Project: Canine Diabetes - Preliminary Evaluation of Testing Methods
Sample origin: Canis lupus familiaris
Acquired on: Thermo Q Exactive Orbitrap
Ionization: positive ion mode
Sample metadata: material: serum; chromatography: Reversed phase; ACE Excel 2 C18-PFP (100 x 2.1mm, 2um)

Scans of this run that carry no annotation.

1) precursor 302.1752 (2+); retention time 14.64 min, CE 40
      m/e Intensity
-------------------
 452.3980       150
 408.8495       130
 357.4315       158
 281.6619       299
 223.8450       114
 198.9694       131
 184.0734       243
 166.5428       179
 157.5371       268
 150.0366       175
 139.2410       116
 138.5298      1000
 136.9306       119
 129.1936       125
 104.1071       454
  97.6311       115
  93.6781       120
  92.0826       255
  86.0964       252
  78.3151       111
  56.9650       199
  56.7120       104

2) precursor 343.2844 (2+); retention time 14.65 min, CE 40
      m/e Intensity
-------------------
 621.8779        89
 450.0419        80
 310.3143        77
 302.4123        76
 267.0894        76
 264.2681       585
 230.6731        83
 185.0773        88
 184.0734      1000
 173.9640        81
 163.0747        72
 124.9997       387
 119.7882        78
 113.1045        73
 105.0332       131
 103.0088        66
  96.4182        78
  86.0964       552
  82.0652        83
  74.0439        68
  65.2588        74
  52.4746        69

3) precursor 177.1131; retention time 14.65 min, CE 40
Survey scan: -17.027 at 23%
      m/e Intensity
-------------------
 148.0868      1000
 119.5864       795
  69.0116       867
  62.2026       834

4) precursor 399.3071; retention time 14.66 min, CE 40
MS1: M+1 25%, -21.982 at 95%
      m/e Intensity
-------------------
 399.3087      1000
 229.0776        32
 184.0727        81
 124.9990        36
 123.9622        33
  98.8595        37
  86.0964        43

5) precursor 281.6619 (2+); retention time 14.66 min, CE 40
      m/e Intensity
-------------------
 455.0869      1000
 377.9486       855
 137.7655       734
 100.9537       792
  57.0704       896

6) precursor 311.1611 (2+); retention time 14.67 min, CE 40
      m/e Intensity
-------------------
 510.5648       170
 438.6793       158
 256.0019       190
 238.3405       140
 199.9368       207
 140.0510       193
 129.5529       156
 104.1071       280
 102.0913       219
  95.0855       233
  86.0965       667
  83.0857       167
  81.0701       190
  74.4151       148
  71.0855       227
  69.0699       170
  66.6077       136
  62.8709       137
  62.4354       163
  57.0700      1000
  56.3290       157
  52.5431       160

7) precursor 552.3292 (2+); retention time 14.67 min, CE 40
      m/e Intensity
-------------------
 582.2901        57
 580.2876       299
 525.3719        68
 524.3688       365
 524.2651       115
 507.3620        70
 506.3616       252
 314.0289        75
 300.0163        63
 282.0088        94
 272.9915        55
 258.0019       108
 254.9554        83
 234.9500        77
 223.9983       223
 216.9392       110
 184.0734      1000
 124.9997       389
 104.1068       998
 102.0913       201
  98.9841        54
  86.0964       909

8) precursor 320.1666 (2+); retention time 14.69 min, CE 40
      m/e Intensity
-------------------
 470.0943      1000
 151.2264       959
  85.9646       836
  58.7243       912
  56.8805       898
  55.2829       875

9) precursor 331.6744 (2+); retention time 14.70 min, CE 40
      m/e Intensity
-------------------
 330.0232       173
 314.0290       521
 274.0345       241
 272.9914       341
 257.9999       271
 256.0244       574
 240.0995       438
 223.9984       151
 199.9373       247
 184.0731       338
 124.9995       194
 104.1068       538
 102.0912       378
  95.0856       406
  86.0964       585
  85.1013       339
  81.0699       329
  71.0856       632
  69.0701       144
  67.0543       257
  57.0702      1000
  55.0546       145

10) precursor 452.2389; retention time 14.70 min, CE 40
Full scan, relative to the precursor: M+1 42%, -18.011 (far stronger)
      m/e Intensity
-------------------
 452.2375       904
 293.7073       163
 127.0671       169
 103.0390       169
  93.0368       850
  91.0573       365
  81.0920       139
  79.0215       211
  77.0418      1000
  75.0262       179
  59.0315       229

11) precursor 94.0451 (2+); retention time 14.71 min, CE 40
      m/e Intensity
-------------------
 155.9936       101
 138.5494       100
 127.3358       101
 118.7558        96
 114.8471        98
 105.2135       122
  96.0444       181
  80.5353        91
  80.0346       556
  71.0291      1000
  68.0494       124
  62.5519       100
  59.5213       172
  56.1823       110
  54.9179        87
  54.0342       710
  50.7015        92

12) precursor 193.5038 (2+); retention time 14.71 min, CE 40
      m/e Intensity
-------------------
 376.0536       207
 296.3155       155
 243.0154       174
 236.7959       165
 221.9575       148
 196.7167       161
 178.9922       231
 155.9743       875
 150.5053       163
 143.9747       372
 135.0437       982
 125.9637       257
 102.9482      1000
  84.9376       189
  75.8763       135
  75.6106       159
  70.8226       173
  58.0655       276

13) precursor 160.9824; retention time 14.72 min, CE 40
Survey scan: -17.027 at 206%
      m/e Intensity
-------------------
 141.1060       458
 120.0558      1000
  66.9794       454

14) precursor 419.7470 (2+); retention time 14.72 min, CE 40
      m/e Intensity
-------------------
 506.3523        46
 479.3303       169
 478.3283       629
 359.1674        78
 334.1678        71
 184.0734       294
 167.0003       139
 163.0152       203
 157.0161        48
 155.0002        62
 153.9924        50
 140.9842        83
 131.0001       136
 125.0002       241
 116.9843        75
  98.9841        63
  95.0860        52
  92.0827        73
  91.0540        49
  86.0964      1000
  71.0728       228
  67.0545        59

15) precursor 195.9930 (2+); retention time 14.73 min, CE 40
      m/e Intensity
-------------------
 178.9910       281
 172.9781       123
 167.0695       169
 155.9742      1000
 153.9595       132
 149.9613       508
 144.9827       135
 143.9747       266
 126.9719       127
 125.9643       547
 120.9596       104
 119.9510       302
 118.9428       125
 103.9557       119
 102.9482       426
  95.0489       292
  85.9453       251
  84.9374       132
  72.9370       132
  68.9427       375
  67.9350       153
  51.9402       320

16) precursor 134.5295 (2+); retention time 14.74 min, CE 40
      m/e Intensity
-------------------
 139.9672        72
 137.9672       156
 122.9644        28
 121.9660        45
 121.9570       114
 120.9649        59
 119.9572       176
 113.0171        72
 111.5136        52
 110.5137       102
 109.0113        67
 108.0113       106
 102.5085       152
 101.5088       256
 100.5073        53
 100.0057       545
  99.5074        52
  99.0059      1000
  94.0403        49
  91.0005       361
  90.5026        24
  90.0007       555

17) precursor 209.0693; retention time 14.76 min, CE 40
      m/e Intensity
-------------------
 118.9676       189
 102.9703       113
  84.9596      1000
  68.9429       230

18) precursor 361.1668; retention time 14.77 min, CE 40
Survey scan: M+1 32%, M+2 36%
      m/e Intensity
-------------------
 187.3914       731
 182.9379       707
 134.6107       703
 131.0000      1000
 102.6526       640
  97.9318       785
  72.5643       705

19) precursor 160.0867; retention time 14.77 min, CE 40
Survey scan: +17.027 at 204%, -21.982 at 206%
      m/e Intensity
-------------------
 160.0869      1000
 118.0539       256
 117.9594       237
 114.9303       210

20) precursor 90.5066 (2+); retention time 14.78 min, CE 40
      m/e Intensity
-------------------
 160.4857       825
 128.9009       843
 114.8135      1000
  57.0214       873

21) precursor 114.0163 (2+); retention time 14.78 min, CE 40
      m/e Intensity
-------------------
 210.9342        73
 210.6729        74
 172.3897        92
 139.9671        79
 137.9673        87
 133.5623        76
 121.9662       347
 119.9573       148
 100.0055       753
  99.0060      1000
  91.0008       327
  90.0006       499
  83.0602       509
  82.5371       117
  80.3583        75
  80.0346       398
  76.7400        70
  75.5726        81
  74.0602       139
  73.0760       114
  71.0290       544
  54.0343        79

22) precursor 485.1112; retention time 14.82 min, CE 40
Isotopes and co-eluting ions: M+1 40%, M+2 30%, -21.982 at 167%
      m/e Intensity
-------------------
 485.1136      1000
 395.3018        30
 305.3410        30
 249.9476        31

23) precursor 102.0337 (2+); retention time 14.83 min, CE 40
      m/e Intensity
-------------------
  61.0479        55
  61.0398        88
  60.0447      1000
  59.0606       213
  56.9650        15

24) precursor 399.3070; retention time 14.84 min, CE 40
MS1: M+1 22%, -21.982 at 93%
      m/e Intensity
-------------------
 399.3084      1000
 124.9998        21
  86.0966        28
  80.9464        13
  70.8966        11
  57.0700        26
  55.0546        20

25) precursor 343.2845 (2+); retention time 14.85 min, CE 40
      m/e Intensity
-------------------
 265.2710        74
 264.2686       604
 256.3244        52
 239.6440        49
 184.0734      1000
 124.9997       333
 122.0247        53
  86.0963       469
  82.0651       253
  81.4777        48
  72.9383        57
  67.3417        47
  60.0810        64
  57.0702       127
  55.0545        57

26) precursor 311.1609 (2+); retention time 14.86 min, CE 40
      m/e Intensity
-------------------
 315.3218       856
 161.5807       879
 161.3398       735
 155.2314      1000
 136.2656       722
 107.2812       702
 107.0605       914
  91.6211       722
  57.0701       879

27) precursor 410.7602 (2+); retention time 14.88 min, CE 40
      m/e Intensity
-------------------
 617.8909       147
 478.3271       248
 456.9652       146
 343.1943      1000
 285.5098       167
 274.0413       128
 209.9556       144
 158.6978       140
 124.9996       149
 121.6880       140
  86.0963       901
  71.0731       223
  58.4133       131
  57.0701       143

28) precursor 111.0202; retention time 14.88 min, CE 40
      m/e Intensity
-------------------
 106.0152       110
  98.0073       157
  97.0096      1000
  89.0019       111
  88.0043       979
  87.0041       345
  57.9349        64

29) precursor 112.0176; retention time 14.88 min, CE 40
      m/e Intensity
-------------------
 107.0128       114
  98.0071       935
  97.0096      1000
  95.8612       108
  89.0022       391
  88.0040       466

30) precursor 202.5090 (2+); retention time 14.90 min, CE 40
      m/e Intensity
-------------------
 284.6808       850
 284.3217       862
 162.2813       778
 152.2155       831
 142.9669      1000
  98.9117       771
  95.6470       752
  90.0859       897
  89.1745       918
  81.7835       759
  74.7689       927

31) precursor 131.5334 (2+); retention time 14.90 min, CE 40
      m/e Intensity
-------------------
 138.9797        44
 135.9697        34
 133.9745       156
 118.9674        26
 117.9593        46
 116.9723        84
 115.9638       205
 111.0203        24
 109.5153        32
 108.5174       122
 107.0123        36
 106.0146       145
 100.5099        56
  99.5120       240
  98.0072       268
  97.5117        39
  97.0095      1000
  89.0021       163
  88.0043       607
  87.0040        24
  78.9988        31
  76.4962        24

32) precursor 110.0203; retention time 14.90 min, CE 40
      m/e Intensity
-------------------
 106.0147       246
  97.0096       848
  96.0091       222
  92.0835        69
  88.0041       513
  87.0039      1000
  84.0030        94
  74.9976        91
  72.9372        48

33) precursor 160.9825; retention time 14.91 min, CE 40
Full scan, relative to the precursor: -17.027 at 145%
      m/e Intensity
-------------------
 134.0716       458
 120.0559      1000
 108.8496       414
 104.9292       397
  76.9988       365
  50.9775       442

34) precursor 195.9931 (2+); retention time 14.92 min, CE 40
      m/e Intensity
-------------------
 352.3743       117
 178.9908       241
 177.5294       122
 172.9780       154
 167.9722       215
 155.9748      1000
 153.9597       154
 149.9615       474
 143.9748       542
 140.9516       120
 126.9725       113
 125.9638       560
 120.9587       137
 119.9511       130
 118.9436       157
 103.9561       247
 102.9482       625
  95.0495       460
  85.9457       148
  84.9374       123
  68.9430       489
  51.9404       581

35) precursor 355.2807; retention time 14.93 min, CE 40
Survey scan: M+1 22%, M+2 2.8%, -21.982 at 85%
      m/e Intensity
-------------------
 355.2808      1000
 308.8996        51
 262.2541        20
 218.8677        76
 214.8725        21
 214.1707        21
 184.0734        39
 122.1369        18
  92.0827        42

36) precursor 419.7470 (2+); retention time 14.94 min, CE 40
      m/e Intensity
-------------------
 479.3348       161
 478.3262       643
 361.1673        44
 334.1717        63
 229.0366        46
 223.0260        44
 189.0065        67
 184.0731       396
 169.0156        66
 163.0154       298
 157.0164        64
 155.0003       138
 153.9922        57
 142.9998        62
 140.9842       168
 131.0000       140
 124.9995       313
  98.9844        51
  91.0543        57
  86.0964      1000
  71.0731       223
  67.0545        46

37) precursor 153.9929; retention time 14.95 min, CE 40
      m/e Intensity
-------------------
 140.9760        50
 137.9676        18
 135.9697       161
 119.9572        64
 118.9677       102
 117.9594       220
 113.0167        17
 112.0174       118
 110.0163        49
 108.0114        41
 107.0124       103
 101.0116        75
 100.0059        20
  99.0059       285
  98.0072      1000
  91.0008        17
  90.0007       212
  89.0021       751
  79.9967        24
  72.9370        20
  71.9403        38
  59.9304        21

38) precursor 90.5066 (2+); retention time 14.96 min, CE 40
      m/e Intensity
-------------------
  75.3940      1000
  50.7234       957

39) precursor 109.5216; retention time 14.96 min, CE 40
      m/e Intensity
-------------------
  98.0134       101
  96.0094       274
  93.0086        17
  90.9480        18
  87.0039      1000
  86.0065        60
  84.0029       192
  77.9986        68
  74.9976       265
  72.9370        58
  71.9403        88
  69.0448        58
  54.9378        13

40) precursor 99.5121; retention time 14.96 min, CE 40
      m/e Intensity
-------------------
  93.9980       358
  83.0857       582
  83.0752       409
  72.0445      1000
  56.0497       790
  52.0704       431

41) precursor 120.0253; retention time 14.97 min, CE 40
      m/e Intensity
-------------------
  63.0709       188
  60.0447      1000
  58.0821       186

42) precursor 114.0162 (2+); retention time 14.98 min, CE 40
      m/e Intensity
-------------------
 216.9679        92
 173.6887        87
 121.9657       176
 121.9572       151
 119.9566       121
 110.5136        90
 101.5086       118
 100.2587        82
 100.0055       511
  99.0060      1000
  94.4438        91
  91.0007       198
  90.0005       453
  83.0605       524
  80.0343       123
  74.0602       193
  71.0292       631
  62.9295        81
  60.0444        89
  55.4890        82
  53.6774        77

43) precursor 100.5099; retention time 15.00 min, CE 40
      m/e Intensity
-------------------
  60.0448      1000
  59.0606       199

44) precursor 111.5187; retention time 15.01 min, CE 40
      m/e Intensity
-------------------
  98.0070       472
  97.0096      1000
  89.0020       247
  88.0042       408
  78.9987        59
  57.9715        44

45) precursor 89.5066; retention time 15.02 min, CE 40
      m/e Intensity
-------------------
  72.0807       952
  67.6285      1000
  66.0125       999

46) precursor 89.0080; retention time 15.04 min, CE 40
      m/e Intensity
-------------------
  72.0808       221
  72.0443       188
  70.0651      1000
  55.0581       167

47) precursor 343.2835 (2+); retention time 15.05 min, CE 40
      m/e Intensity
-------------------
 569.2629        82
 463.6578        68
 264.2701       458
 184.0731      1000
 181.4963        72
 124.9998       419
 105.0342        60
  98.2599        59
  92.0751       127
  86.0963       522
  82.0651       141
  57.0701        78
  50.7083        56

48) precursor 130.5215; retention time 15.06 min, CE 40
      m/e Intensity
-------------------
 116.9718       110
 115.9638       269
 113.9635        28
 112.9666        22
 111.0202        64
 106.0146       107
 102.9562        10
  98.0133        16
  97.0095      1000
  96.0093        15
  88.0040       833
  87.0040       110
  85.0070        10
  84.0028        10
  78.9988        44
  74.9976        21
  57.9351        24

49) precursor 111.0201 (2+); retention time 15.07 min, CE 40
      m/e Intensity
-------------------
 209.5493        46
 203.2091        37
 133.9745        91
 125.6748        39
 121.0592        43
 116.9722        55
 115.9639       310
 106.0150       106
  98.0070       242
  97.0096      1000
  96.0091        41
  92.0752        89
  89.0019        80
  88.5033        70
  88.0041       582
  87.0040       205
  81.3384        41
  67.5159        41
  50.2261        51

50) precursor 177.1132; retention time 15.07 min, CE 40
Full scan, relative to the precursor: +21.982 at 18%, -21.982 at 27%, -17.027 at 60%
      m/e Intensity
-------------------
 177.1152      1000
 112.7507       767
 101.3144       881
  83.4270       837

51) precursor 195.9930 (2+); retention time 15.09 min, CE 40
      m/e Intensity
-------------------
 220.7234       101
 178.9903       180
 167.9718       157
 167.0705       103
 155.9747      1000
 153.9585       138
 150.5636       110
 149.9608       411
 143.9747       387
 125.9641       406
 121.6608       108
 119.9505       122
 113.9640       116
 109.4972       106
 102.9482       454
  95.0494       418
  90.9309       102
  85.9453       131
  74.1718       108
  68.9430       437
  67.9352       202
  51.9404       258

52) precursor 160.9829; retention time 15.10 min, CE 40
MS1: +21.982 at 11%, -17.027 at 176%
      m/e Intensity
-------------------
 120.0555      1000

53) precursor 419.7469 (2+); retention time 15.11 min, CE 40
      m/e Intensity
-------------------
 506.3555        58
 479.3304       175
 478.3271       693
 189.0050        73
 184.0730       299
 174.9913        61
 169.0165        54
 167.0004       140
 163.0154       294
 157.0160        55
 155.0002        74
 142.9999        56
 140.9843       179
 137.0002        53
 131.0002       123
 124.9994       303
  95.0856        74
  86.0965      1000
  81.0695        53
  71.0854        60
  71.0729       270
  67.0544        57

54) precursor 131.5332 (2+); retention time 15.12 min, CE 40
      m/e Intensity
-------------------
 138.9796        45
 135.9697        40
 133.9744       141
 117.9594        51
 116.9718        94
 115.9638       233
 111.0200        27
 109.5154        35
 108.5174       122
 107.0122        36
 106.0145       141
 100.5099        73
  99.5120       241
  98.0071       281
  97.5114        48
  97.0095      1000
  89.0020       162
  88.5060        28
  88.0042       636
  87.0039        26
  78.9987        35
  57.9351        23

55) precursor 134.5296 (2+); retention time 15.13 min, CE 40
      m/e Intensity
-------------------
 139.9672        73
 137.9672       162
 122.9648        48
 121.9566       110
 120.9653        91
 119.9571       241
 113.0167        63
 111.5140        92
 110.5139       144
 109.0112        98
 108.0114       184
 102.5086       156
 102.0104        43
 101.5085       259
 100.0057       611
  99.5077        73
  99.0059      1000
  98.5075        47
  94.0400        50
  91.0007       318
  90.5023        61
  90.0007       642

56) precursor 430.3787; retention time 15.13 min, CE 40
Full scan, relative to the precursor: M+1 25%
      m/e Intensity
-------------------
 430.3773       322
 293.5957       143
 215.6540       165
 165.0903      1000
  86.0964       270
  77.7251       133
  51.2951       160

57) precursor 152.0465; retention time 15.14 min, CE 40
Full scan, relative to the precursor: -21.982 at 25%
      m/e Intensity
-------------------
 140.9748        13
 138.9799        48
 135.9696        47
 133.9744       151
 120.0257        14
 118.9670        19
 117.9594        72
 116.9719       106
 115.9638       235
 112.0177        30
 111.0202       134
 109.0194        19
 107.0123        36
 106.0146       117
 100.0140        39
  98.0072       257
  97.0096      1000
  89.0019       214
  88.0041       793
  79.9967        11
  78.9987        60
  57.9350        28

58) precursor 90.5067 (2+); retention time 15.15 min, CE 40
      m/e Intensity
-------------------
 149.6605       955
  84.0547      1000
  56.2279       937

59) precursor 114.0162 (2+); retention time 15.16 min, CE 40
      m/e Intensity
-------------------
 175.3423       114
 137.9667       145
 128.1554       107
 123.9638       110
 121.9660       314
 121.9575       152
 120.9653       117
 119.9573       426
 110.5138       171
 108.0115       122
 100.0057       712
  99.0057       908
  91.0008       615
  90.0005       992
  83.0604      1000
  80.0344       234
  74.0599       470
  73.0760       119
  71.0290       934
  59.0369       141
  56.0498       104
  54.0341       140

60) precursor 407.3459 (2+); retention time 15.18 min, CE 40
      m/e Intensity
-------------------
 636.3510        86
 431.3736        73
 291.6585        68
 264.2691       354
 221.1124        73
 184.0731      1000
 149.0235       149
 143.7849        75
 138.9213        63
 131.0519        72
 124.9996       310
  93.0364       129
  88.2983        70
  86.0966       549
  82.0650        87
  71.0858        68
  65.9253        66
  57.0702        89
